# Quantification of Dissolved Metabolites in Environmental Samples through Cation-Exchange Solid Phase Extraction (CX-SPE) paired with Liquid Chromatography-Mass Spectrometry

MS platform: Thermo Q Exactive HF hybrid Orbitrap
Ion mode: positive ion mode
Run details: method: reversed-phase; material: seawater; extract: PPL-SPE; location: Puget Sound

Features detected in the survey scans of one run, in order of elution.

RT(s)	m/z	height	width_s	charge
54	125.079	3.0e5	2	-
54	246.145	2.1e5	4	-
54	189.074	2.0e5	1	-
54	97.085	1.7e5	2	-
54	260.197	1.0e5	3	-
54	130.123	4.2e5	2	-
54	114.086	2.3e5	2	-
54	112.051	2.3e5	2	-
54	150.055	1.9e5	2	-
54	218.139	1.7e5	3	-
54	143.118	1.7e5	2	-
54	290.135	1.5e5	3	-
54	226.119	1.5e5	3	-
54	187.094	1.4e5	1	-
54	140.107	1.3e5	5	-
54	144.102	1.3e5	11	-
54	127.087	9.9e4	2	-
54	232.093	9.1e4	1	-
54	225.087	4.1e5	2	-
54	139.073	3.4e5	2	-
54	156.102	3.0e5	2	-
54	151.073	3.0e5	2	-
54	204.123	2.8e5	3	-
54	256.155	2.8e5	3	-
54	215.103	2.7e5	3	-
54	168.066	2.7e5	3	-
54	245.114	2.5e5	3	-
54	243.098	2.5e5	4	-
54	254.103	2.1e5	3	-
54	210.076	2.1e5	3	-
54	187.108	2.0e5	3	-
54	315.119	2.0e5	6	-
54	273.109	1.9e5	4	-
54	217.119	1.9e5	3	-
54	169.084	1.9e5	1	-
54	288.156	1.9e5	4	-
54	202.119	1.9e5	3	-
54	244.130	1.8e5	3	-
54	174.113	1.8e5	3	-
54	231.134	1.8e5	3	-
54	348.071	1.7e5	2	-
54	316.151	1.6e5	3	-
54	228.098	1.5e5	4	-
54	169.097	1.5e5	3	-
54	186.124	1.5e5	2	-
54	312.120	1.4e5	4	-
54	282.109	1.4e5	8	-
54	322.150	1.4e5	1	-
54	260.113	1.4e5	8	-
54	198.113	1.4e5	4	-
54	97.077	1.4e5	2	-
54	299.088	1.3e5	6	-
54	359.109	1.3e5	4	-
54	185.129	1.3e5	4	-
54	317.135	1.2e5	3	-
54	232.082	1.1e5	6	-
54	245.150	1.1e5	1	-
54	331.114	9.9e4	2	-
54	312.145	9.9e4	10	-
54	203.139	9.0e4	2	-
54	387.104	8.6e4	5	-
55	229.119	4.7e5	3	-
55	224.129	3.9e5	2	-
55	302.172	3.7e5	2	-
55	227.103	3.4e5	5	-
55	213.124	3.2e5	3	-
55	257.114	3.1e5	6	-
55	202.108	3.0e5	3	-
55	259.129	2.8e5	3	-
55	269.114	2.8e5	10	-
55	257.150	2.7e5	2	-
55	186.113	2.6e5	3	-
55	299.124	2.6e5	8	-
55	327.119	2.6e5	16	-
55	241.119	2.6e5	8	-
55	271.129	2.5e5	8	-
55	243.134	2.5e5	7	-
55	224.092	2.4e5	3	-
55	208.097	2.4e5	4	-
55	229.155	2.4e5	2	-
55	199.108	2.3e5	8	-
55	325.104	2.3e5	9	-
55	180.137	2.3e5	2	-
55	200.128	2.3e5	6	-
55	276.156	2.3e5	2	-
55	215.139	2.3e5	2	-
55	255.098	2.2e5	8	-
55	313.104	2.2e5	8	-
55	343.114	2.2e5	8	-
55	258.109	2.2e5	3	-
55	287.124	2.2e5	3	-
55	126.055	2.2e5	3	-
55	212.129	2.1e5	2	-
55	272.113	2.1e5	3	-
55	188.128	2.0e5	3	-
55	286.140	2.0e5	3	-
55	201.124	2.0e5	4	-
55	276.108	2.0e5	2	-
55	244.118	1.9e5	3	-
55	204.087	1.9e5	3	-
